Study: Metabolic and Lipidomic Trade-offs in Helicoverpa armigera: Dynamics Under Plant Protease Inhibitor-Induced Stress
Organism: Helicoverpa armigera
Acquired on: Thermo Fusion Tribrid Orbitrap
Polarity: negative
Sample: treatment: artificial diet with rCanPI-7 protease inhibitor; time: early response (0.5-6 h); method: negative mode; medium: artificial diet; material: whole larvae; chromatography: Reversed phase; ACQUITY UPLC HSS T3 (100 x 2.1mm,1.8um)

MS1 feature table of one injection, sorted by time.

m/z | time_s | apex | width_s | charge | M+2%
608.8085 | 4 | 9.2e4 | 10 | - | -
618.7638 | 4 | 6.6e4 | 7 | - | -
674.8005 | 4 | 1.0e4 | 10 | - | -
258.9158 | 6 | 8.8e4 | 14 | - | -
326.8298 | 6 | 8.7e4 | 7 | - | -
443.8308 | 6 | 3.2e4 | 10 | - | -
316.8010 | 6 | 2.8e4 | 7 | - | -
616.7688 | 6 | 1.1e4 | 8 | - | -
456.8612 | 6 | 3.4e4 | 24 | - | -
320.8862 | 6 | 2.6e4 | 13 | - | -
285.9085 | 6 | 1.5e4 | 9 | - | -
400.8563 | 6 | 1.5e4 | 25 | - | -
239.9029 | 6 | 1.3e4 | 11 | - | -
265.8509 | 6 | 9.5e3 | 10 | - | -
756.7398 | 6 | 9.4e3 | 7 | - | -
606.8137 | 8 | 1.2e4 | 11 | - | -
392.8953 | 8 | 2.7e4 | 17 | - | -
388.8737 | 8 | 2.5e4 | 22 | - | -
524.8487 | 9 | 3.4e4 | 27 | - | -
590.8220 | 17 | 9.4e3 | 24 | - | -
634.8906 | 20 | 9.4e3 | 16 | - | -
583.8839 | 22 | 9.3e3 | 13 | - | -
400.9091 | 23 | 1.7e4 | 20 | - | -
580.8654 | 23 | 1.5e4 | 14 | - | -
435.8937 | 23 | 1.2e4 | 19 | - | -
568.8403 | 23 | 1.0e4 | 14 | - | -
656.8851 | 24 | 5.5e4 | 18 | 1 | -
306.9190 | 25 | 4.7e4 | 21 | - | -
604.8717 | 25 | 2.3e4 | 17 | - | -
458.8887 | 25 | 2.2e4 | 18 | - | -
714.8443 | 25 | 1.8e4 | 17 | - | -
390.8918 | 25 | 1.8e4 | 21 | - | -
322.9043 | 25 | 1.7e4 | 21 | 1 | -
500.8526 | 25 | 1.3e4 | 11 | - | -
672.8592 | 25 | 1.2e4 | 18 | - | -
782.8315 | 25 | 1.2e4 | 13 | - | -
242.9434 | 26 | 3.7e4 | 23 | - | -
333.9380 | 26 | 1.3e4 | 22 | - | -
486.8178 | 26 | 1.1e4 | 20 | - | -
536.8841 | 27 | 2.6e4 | 20 | - | -
554.8053 | 27 | 1.1e4 | 19 | - | -
446.9057 | 28 | 8.1e4 | 21 | 1 | -
310.9309 | 28 | 4.7e4 | 22 | - | -
374.9063 | 28 | 4.7e4 | 18 | - | -
718.8556 | 28 | 2.6e4 | 17 | 1 | -
436.8773 | 28 | 1.9e4 | 25 | - | -
453.9261 | 28 | 1.6e4 | 19 | 1 | -
640.8398 | 28 | 1.5e4 | 18 | - | -
418.8303 | 28 | 1.1e4 | 20 | - | -
510.8812 | 28 | 5.1e4 | 18 | - | -
724.8726 | 28 | 2.8e4 | 18 | 1 | -
646.8566 | 28 | 2.8e4 | 16 | - | -
254.9263 | 28 | 2.5e4 | 22 | - | -
504.8645 | 28 | 2.0e4 | 19 | - | -
368.8895 | 28 | 1.6e4 | 20 | - | -
350.8428 | 28 | 1.6e4 | 19 | - | -
308.9160 | 28 | 1.5e4 | 19 | - | -
526.8659 | 28 | 1.3e4 | 18 | 1 | -
576.8642 | 28 | 1.2e4 | 14 | - | -
708.8276 | 28 | 1.1e4 | 17 | - | -
442.8938 | 29 | 5.6e4 | 18 | 1 | 39
578.8689 | 29 | 4.6e4 | 17 | - | -
650.8682 | 29 | 4.2e4 | 16 | - | -
390.9011 | 29 | 2.5e4 | 20 | - | -
572.8519 | 29 | 2.3e4 | 15 | - | -
792.8599 | 29 | 1.6e4 | 18 | - | -
526.8760 | 29 | 1.6e4 | 16 | - | -
537.9002 | 29 | 1.6e4 | 16 | - | -
786.8430 | 29 | 1.5e4 | 18 | - | -
376.9034 | 29 | 1.4e4 | 20 | - | -
860.8470 | 29 | 1.3e4 | 10 | - | -
430.9281 | 30 | 2.2e4 | 18 | - | -
512.8780 | 30 | 1.6e4 | 18 | - | -
458.8791 | 30 | 1.2e4 | 20 | - | -
605.8879 | 30 | 1.2e4 | 16 | - | -
380.8722 | 30 | 1.0e4 | 13 | - | -
448.8596 | 30 | 9.8e3 | 17 | - | -
378.9182 | 31 | 8.8e4 | 23 | - | -
514.8931 | 31 | 8.3e4 | 20 | 1 | -
362.9408 | 31 | 3.9e4 | 21 | 1 | -
238.9316 | 31 | 2.3e4 | 21 | - | -
401.9252 | 31 | 1.5e4 | 20 | - | -
469.9127 | 31 | 1.4e4 | 20 | - | -
508.8770 | 31 | 1.3e4 | 16 | - | -
455.1024 | 32 | 7.1e4 | 10 | - | -
310.7463 | 32 | 6.0e4 | 3 | - | -
308.7459 | 32 | 4.6e4 | 3 | - | -
312.7433 | 32 | 4.1e4 | 3 | - | -
306.7458 | 32 | 2.8e4 | 3 | - | -
539.1395 | 33 | 9.0e4 | 6 | - | -
307.0675 | 33 | 6.4e4 | 6 | - | -
323.0891 | 33 | 5.0e4 | 7 | - | -
711.2219 | 33 | 3.5e4 | 7 | - | -
353.0724 | 35 | 6.2e4 | 8 | - | -
258.0447 | 35 | 5.0e4 | 7 | - | -
408.0770 | 35 | 4.7e4 | 7 | - | -
333.0600 | 35 | 3.2e4 | 6 | - | -
454.1955 | 35 | 2.6e4 | 8 | - | -
277.0558 | 35 | 2.2e4 | 7 | - | -
509.2374 | 35 | 2.2e4 | 10 | - | -
260.0781 | 35 | 2.2e4 | 7 | - | -
234.0624 | 37 | 8.4e4 | 8 | - | -
299.0779 | 37 | 8.1e4 | 10 | - | -
277.1200 | 37 | 7.5e4 | 9 | - | -
377.1361 | 37 | 7.1e4 | 9 | - | -
501.1955 | 37 | 6.8e4 | 7 | - | -
305.0884 | 37 | 6.8e4 | 9 | - | -
460.1475 | 37 | 6.0e4 | 9 | - | -
242.0805 | 37 | 5.2e4 | 7 | - | -
299.0990 | 37 | 5.2e4 | 10 | - | -
397.2106 | 37 | 5.1e4 | 10 | - | -
527.0812 | 37 | 5.0e4 | 11 | - | -
440.1533 | 37 | 5.0e4 | 9 | - | -
341.1471 | 37 | 4.9e4 | 9 | - | -
292.1409 | 37 | 4.8e4 | 9 | - | -
315.1092 | 37 | 4.6e4 | 14 | - | -
268.1045 | 37 | 4.5e4 | 10 | - | -
551.2853 | 37 | 4.2e4 | 8 | - | -
512.2703 | 37 | 4.2e4 | 16 | 1 | -
340.0896 | 37 | 4.1e4 | 8 | - | -
362.0696 | 37 | 4.1e4 | 5 | - | -
299.0640 | 37 | 4.1e4 | 10 | - | -
389.1314 | 37 | 3.7e4 | 9 | - | -
589.1404 | 37 | 3.7e4 | 8 | - | -
477.1268 | 37 | 3.5e4 | 9 | - | -
393.0597 | 37 | 3.4e4 | 10 | - | -
647.1467 | 37 | 3.0e4 | 7 | - | -
361.1291 | 37 | 2.8e4 | 13 | - | -
284.1258 | 37 | 2.8e4 | 9 | - | -
308.0993 | 37 | 2.5e4 | 7 | - | -
317.0886 | 37 | 2.3e4 | 7 | - | -
483.2381 | 37 | 2.1e4 | 13 | - | -
288.0844 | 37 | 2.1e4 | 7 | - | -
263.0398 | 37 | 1.9e4 | 9 | - | -
326.1256 | 37 | 1.9e4 | 11 | - | -
284.1370 | 37 | 1.9e4 | 7 | - | -
324.0934 | 37 | 1.9e4 | 5 | - | -
306.0839 | 37 | 1.9e4 | 9 | - | -
405.1780 | 37 | 1.7e4 | 14 | - | -
257.0786 | 37 | 1.6e4 | 7 | - | -
288.1208 | 37 | 1.5e4 | 9 | - | -
458.2968 | 37 | 1.2e4 | 13 | - | -
312.9854 | 39 | 9.2e4 | 7 | - | -
325.1261 | 39 | 8.2e4 | 7 | - | -
318.1175 | 39 | 7.9e4 | 7 | - | -
360.0871 | 39 | 7.6e4 | 9 | - | -
605.1151 | 39 | 7.6e4 | 7 | - | -
494.1684 | 39 | 7.3e4 | 7 | - | -
578.1302 | 39 | 6.8e4 | 5 | - | -
433.0319 | 39 | 6.5e4 | 7 | - | -
339.1421 | 39 | 6.4e4 | 5 | - | -
429.1404 | 39 | 5.4e4 | 7 | - | -
312.0957 | 39 | 5.1e4 | 11 | - | -
345.0837 | 39 | 4.9e4 | 13 | - | -
310.0941 | 39 | 4.9e4 | 11 | - | -
397.0757 | 39 | 4.6e4 | 9 | - | -
288.0610 | 39 | 4.5e4 | 7 | - | -
298.1152 | 39 | 4.3e4 | 5 | - | -
506.1895 | 39 | 4.0e4 | 7 | - | -
297.1199 | 39 | 3.9e4 | 11 | - | -
296.1005 | 39 | 3.9e4 | 9 | - | -
284.1624 | 39 | 3.9e4 | 9 | - | -
378.0458 | 39 | 3.8e4 | 7 | - | -
313.1140 | 39 | 3.8e4 | 9 | - | -
253.0935 | 39 | 3.8e4 | 9 | - | -
435.2246 | 39 | 3.7e4 | 11 | - | -
401.1113 | 39 | 3.6e4 | 9 | - | -
380.9731 | 39 | 3.4e4 | 7 | - | -
470.1684 | 39 | 3.3e4 | 16 | - | -
535.2905 | 39 | 3.0e4 | 7 | - | -
487.1945 | 39 | 2.9e4 | 5 | - | -
569.0550 | 39 | 2.8e4 | 7 | - | -
308.1484 | 39 | 2.8e4 | 9 | - | -
275.0780 | 39 | 2.7e4 | 9 | - | -
275.1042 | 39 | 2.7e4 | 11 | - | -
270.1466 | 39 | 2.7e4 | 9 | - | -
532.2052 | 39 | 2.6e4 | 7 | - | -
627.1956 | 39 | 2.6e4 | 7 | - | -
280.1044 | 39 | 2.6e4 | 7 | - | -
259.1304 | 39 | 2.4e4 | 9 | - | -
314.1733 | 39 | 2.3e4 | 9 | - | -
315.0723 | 39 | 2.3e4 | 10 | - | -
278.0889 | 39 | 2.2e4 | 11 | - | -
345.1204 | 39 | 2.2e4 | 11 | - | -
576.2005 | 39 | 2.2e4 | 9 | - | -
220.0832 | 39 | 2.1e4 | 7 | - | -
283.1043 | 39 | 2.0e4 | 7 | - | -
293.1150 | 39 | 1.9e4 | 11 | - | -
521.2418 | 39 | 1.6e4 | 7 | - | -
478.2676 | 39 | 1.5e4 | 9 | - | -
323.0993 | 39 | 1.3e4 | 11 | - | -
421.1376 | 40 | 9.2e4 | 13 | - | -
444.1524 | 40 | 8.7e4 | 9 | - | -
287.0448 | 40 | 7.4e4 | 7 | - | -
396.9474 | 40 | 7.0e4 | 7 | - | -
261.1252 | 40 | 6.7e4 | 9 | - | -
380.8440 | 40 | 6.5e4 | 5 | 3 | -
541.2422 | 40 | 6.2e4 | 7 | - | -
673.2014 | 40 | 6.0e4 | 9 | 1 | -
511.0489 | 40 | 5.4e4 | 7 | - | -
280.9090 | 40 | 5.4e4 | 7 | - | -
329.2206 | 40 | 5.0e4 | 5 | - | -
359.1279 | 40 | 4.9e4 | 11 | - | -
502.1946 | 40 | 4.7e4 | 11 | - | -
252.0287 | 40 | 4.6e4 | 7 | - | -
333.0944 | 40 | 4.1e4 | 13 | - | -
294.1568 | 40 | 4.0e4 | 7 | - | -
269.0885 | 40 | 3.9e4 | 9 | - | -
497.0119 | 40 | 3.9e4 | 7 | - | -
373.1151 | 40 | 3.7e4 | 11 | - | -
529.1846 | 40 | 3.3e4 | 9 | - | -
459.1540 | 40 | 3.0e4 | 9 | - | -
435.1883 | 40 | 2.5e4 | 13 | - | -
451.1367 | 40 | 2.4e4 | 11 | - | -
525.3082 | 40 | 2.2e4 | 9 | - | -
464.9349 | 40 | 2.2e4 | 9 | - | -
265.1202 | 40 | 2.1e4 | 9 | - | -
475.1833 | 40 | 2.1e4 | 7 | - | -
400.1256 | 40 | 1.9e4 | 7 | - | -
391.1621 | 40 | 1.8e4 | 9 | - | -
383.1478 | 40 | 1.8e4 | 13 | - | -
283.0705 | 40 | 1.6e4 | 10 | - | -
371.1844 | 40 | 1.5e4 | 9 | - | -
289.1299 | 40 | 1.4e4 | 13 | - | -
455.2780 | 40 | 1.3e4 | 9 | - | -
409.1726 | 42 | 8.2e4 | 11 | - | -
417.1413 | 42 | 7.2e4 | 7 | - | -
375.1316 | 42 | 6.5e4 | 13 | 1 | -
329.1248 | 42 | 5.4e4 | 11 | - | -
284.1148 | 42 | 5.0e4 | 7 | - | -
520.1841 | 42 | 4.7e4 | 9 | - | -
457.2932 | 42 | 4.5e4 | 16 | - | -
467.1682 | 42 | 4.5e4 | 7 | - | -
472.1836 | 42 | 4.3e4 | 7 | - | -
374.2089 | 42 | 3.7e4 | 9 | - | -
365.1814 | 42 | 3.7e4 | 14 | - | -
375.1665 | 42 | 2.7e4 | 9 | - | -
477.1395 | 42 | 2.6e4 | 7 | - | -
516.2101 | 42 | 2.2e4 | 7 | - | -
387.0947 | 42 | 2.2e4 | 14 | - | -
359.1317 | 42 | 2.1e4 | 11 | - | -
347.1718 | 42 | 1.7e4 | 11 | - | -
463.2560 | 42 | 1.5e4 | 13 | - | -
530.2842 | 42 | 1.5e4 | 11 | - | -
312.1825 | 42 | 1.2e4 | 14 | - | -
295.1406 | 44 | 7.9e4 | 11 | - | -
339.1667 | 44 | 6.5e4 | 11 | - | -
598.2479 | 44 | 6.5e4 | 11 | 1 | -
437.2039 | 44 | 6.4e4 | 11 | - | -
574.3478 | 44 | 5.0e4 | 9 | - | -
289.1663 | 44 | 4.8e4 | 11 | - | -
362.1224 | 44 | 4.0e4 | 11 | - | -
445.1158 | 44 | 3.9e4 | 14 | - | -
509.1315 | 44 | 3.8e4 | 11 | - | -
297.1352 | 44 | 3.2e4 | 7 | - | -
486.1998 | 44 | 3.0e4 | 7 | - | -
409.2007 | 44 | 3.0e4 | 9 | - | -
281.0286 | 44 | 2.7e4 | 9 | - | -
535.2778 | 44 | 2.6e4 | 13 | - | -
273.1350 | 44 | 2.6e4 | 14 | - | -
317.1611 | 44 | 2.5e4 | 14 | - | -
515.2154 | 44 | 2.5e4 | 7 | - | -
321.0057 | 44 | 2.3e4 | 7 | - | -
351.1676 | 44 | 2.1e4 | 13 | - | -
287.1871 | 44 | 2.0e4 | 9 | - | -
287.0934 | 44 | 1.9e4 | 7 | - | -
260.1510 | 44 | 1.8e4 | 11 | - | -
479.1573 | 44 | 1.6e4 | 7 | - | -
314.1976 | 44 | 1.4e4 | 13 | - | -
275.1870 | 46 | 8.7e4 | 11 | 1 | -
391.1901 | 46 | 8.4e4 | 13 | 1 | -
463.2196 | 46 | 6.0e4 | 9 | - | -
343.1407 | 46 | 5.5e4 | 11 | - | -
317.1975 | 46 | 4.1e4 | 11 | - | -
301.0805 | 46 | 3.0e4 | 9 | - | -
464.2778 | 46 | 2.4e4 | 7 | - | -
437.2667 | 46 | 2.4e4 | 16 | - | -
367.1976 | 46 | 2.3e4 | 11 | - | -
582.2736 | 46 | 2.1e4 | 7 | - | -
353.1830 | 46 | 2.0e4 | 9 | - | -
587.2727 | 46 | 1.9e4 | 9 | - | -
319.1767 | 46 | 1.9e4 | 11 | - | -
361.1494 | 46 | 1.9e4 | 11 | - | -
365.0342 | 46 | 1.6e4 | 9 | - | -
315.1824 | 46 | 1.4e4 | 13 | - | -
413.2663 | 46 | 1.3e4 | 9 | - | -
489.2714 | 46 | 1.2e4 | 14 | - | -
432.2434 | 46 | 1.2e4 | 7 | - | -
341.1974 | 48 | 6.3e4 | 14 | 1 | -
275.9976 | 48 | 5.0e4 | 11 | - | -
451.1043 | 48 | 5.0e4 | 16 | 1 | -
465.2352 | 48 | 4.7e4 | 11 | - | -
462.2873 | 48 | 4.4e4 | 13 | 1 | -
265.9529 | 48 | 4.4e4 | 9 | - | -
419.1932 | 48 | 4.2e4 | 11 | - | -
371.2560 | 48 | 3.4e4 | 9 | - | -
286.1666 | 48 | 3.3e4 | 11 | - | -
524.2643 | 48 | 2.8e4 | 9 | - | -
416.2664 | 48 | 2.7e4 | 16 | - | -
269.0460 | 48 | 2.5e4 | 9 | - | -
335.1718 | 48 | 2.4e4 | 14 | - | -
517.2302 | 48 | 2.1e4 | 7 | - | -
331.1401 | 48 | 2.0e4 | 9 | - | -
421.2088 | 48 | 2.0e4 | 9 | - | -
430.2276 | 48 | 1.9e4 | 7 | - | -
683.3519 | 48 | 1.7e4 | 9 | - | -
372.2763 | 48 | 1.6e4 | 11 | - | -
496.2751 | 48 | 1.6e4 | 13 | - | -
291.1455 | 48 | 1.6e4 | 11 | - | -
361.2227 | 48 | 1.6e4 | 11 | - | -
446.2778 | 48 | 1.6e4 | 13 | - | -
331.1762 | 48 | 1.6e4 | 7 | - | -
363.2390 | 48 | 1.5e4 | 7 | - | -
493.3027 | 48 | 1.5e4 | 11 | - | -
338.0881 | 48 | 1.5e4 | 9 | - | -
462.3082 | 48 | 1.5e4 | 14 | - | -
287.0568 | 48 | 1.3e4 | 7 | - | -
409.2448 | 48 | 1.2e4 | 7 | - | -
465.2263 | 48 | 1.1e4 | 7 | - | -
434.2773 | 48 | 9.9e3 | 9 | - | -
238.0238 | 48 | 9.6e3 | 7 | - | -
612.3170 | 49 | 5.7e4 | 11 | 1 | -
941.5135 | 49 | 5.4e4 | 11 | 1 | -
447.2605 | 49 | 5.0e4 | 25 | 1 | -
445.2453 | 49 | 3.2e4 | 18 | - | -
269.1399 | 49 | 2.3e4 | 16 | - | -
419.2295 | 49 | 2.3e4 | 11 | - | -
398.1097 | 49 | 2.3e4 | 24 | - | -
303.2178 | 49 | 2.2e4 | 23 | - | -
348.1491 | 49 | 2.1e4 | 9 | - | -
275.1505 | 49 | 2.0e4 | 13 | - | -
285.0409 | 49 | 2.0e4 | 9 | - | -
383.2557 | 49 | 1.8e4 | 7 | - | -
306.2079 | 49 | 1.8e4 | 9 | - | -
339.1820 | 49 | 1.7e4 | 13 | - | -
405.2051 | 49 | 1.7e4 | 14 | - | -
443.2284 | 49 | 1.7e4 | 16 | - | -
268.1560 | 49 | 1.5e4 | 13 | - | -
543.2373 | 49 | 1.5e4 | 13 | - | -
299.0569 | 49 | 1.5e4 | 11 | - | -
313.1060 | 49 | 1.1e4 | 9 | - | -
637.3457 | 49 | 1.1e4 | 11 | - | -
348.8963 | 49 | 1.0e4 | 29 | - | -
459.1897 | 49 | 1.0e4 | 14 | - | -
527.3459 | 49 | 9.6e3 | 7 | - | -
643.3352 | 51 | 7.6e4 | 9 | 1 | -
299.1872 | 51 | 7.5e4 | 13 | 1 | -
323.1869 | 51 | 4.7e4 | 18 | - | -
497.2768 | 51 | 4.6e4 | 9 | - | -
453.2866 | 51 | 3.7e4 | 9 | - | -
506.2534 | 51 | 3.5e4 | 13 | - | -
543.2474 | 51 | 3.0e4 | 11 | - | -
408.2528 | 51 | 2.8e4 | 11 | - | -
407.2809 | 51 | 2.6e4 | 11 | - | -
477.2501 | 51 | 2.3e4 | 13 | - | -
281.0460 | 51 | 2.2e4 | 9 | - | -
671.3302 | 51 | 1.9e4 | 16 | - | -
497.1570 | 51 | 1.9e4 | 11 | - | -
641.3199 | 51 | 1.9e4 | 13 | - | -
447.2244 | 51 | 1.8e4 | 14 | - | -
269.1762 | 51 | 1.8e4 | 16 | - | -
500.1890 | 51 | 1.8e4 | 11 | - | -
697.4313 | 51 | 1.7e4 | 7 | - | -
347.0880 | 51 | 1.6e4 | 16 | - | -
322.1137 | 51 | 1.6e4 | 18 | - | -
403.2344 | 51 | 1.5e4 | 18 | - | -
401.2550 | 51 | 1.5e4 | 18 | - | -
401.2185 | 51 | 1.4e4 | 13 | - | -
450.2872 | 51 | 1.3e4 | 9 | - | -
330.2234 | 51 | 1.3e4 | 7 | - | -
403.1664 | 51 | 1.2e4 | 9 | - | -
609.2697 | 51 | 1.2e4 | 9 | - | -
529.3029 | 51 | 1.2e4 | 7 | - | -
281.0870 | 51 | 1.1e4 | 14 | - | -
534.2483 | 51 | 1.1e4 | 13 | - | -
598.3378 | 53 | 5.7e4 | 9 | 1 | 30
484.3036 | 53 | 5.2e4 | 11 | - | -
594.3062 | 53 | 4.5e4 | 14 | 1 | -
481.1828 | 53 | 4.4e4 | 14 | 1 | -
510.2844 | 53 | 3.9e4 | 11 | - | -
522.2595 | 53 | 2.8e4 | 11 | - | -
542.3706 | 53 | 2.8e4 | 7 | - | -
463.1619 | 53 | 2.7e4 | 11 | - | -
289.1812 | 53 | 2.2e4 | 14 | - | -
505.3030 | 53 | 2.1e4 | 11 | - | -
229.1448 | 53 | 2.0e4 | 11 | - | -
565.1446 | 53 | 2.0e4 | 7 | - | -
532.2594 | 53 | 2.0e4 | 9 | - | -
414.2502 | 53 | 1.8e4 | 14 | - | -
356.2450 | 53 | 1.8e4 | 9 | - | -
309.1318 | 53 | 1.6e4 | 13 | - | -
411.1796 | 53 | 1.6e4 | 18 | - | -
359.2072 | 53 | 1.6e4 | 11 | - | -
582.2518 | 53 | 1.6e4 | 9 | - | -
415.2105 | 53 | 1.6e4 | 7 | - | -
493.2665 | 53 | 1.5e4 | 7 | - | -
405.2500 | 53 | 1.5e4 | 11 | - | -
569.2614 | 53 | 1.4e4 | 7 | - | -
559.3863 | 53 | 1.3e4 | 9 | - | -
297.1713 | 53 | 1.3e4 | 16 | - | -
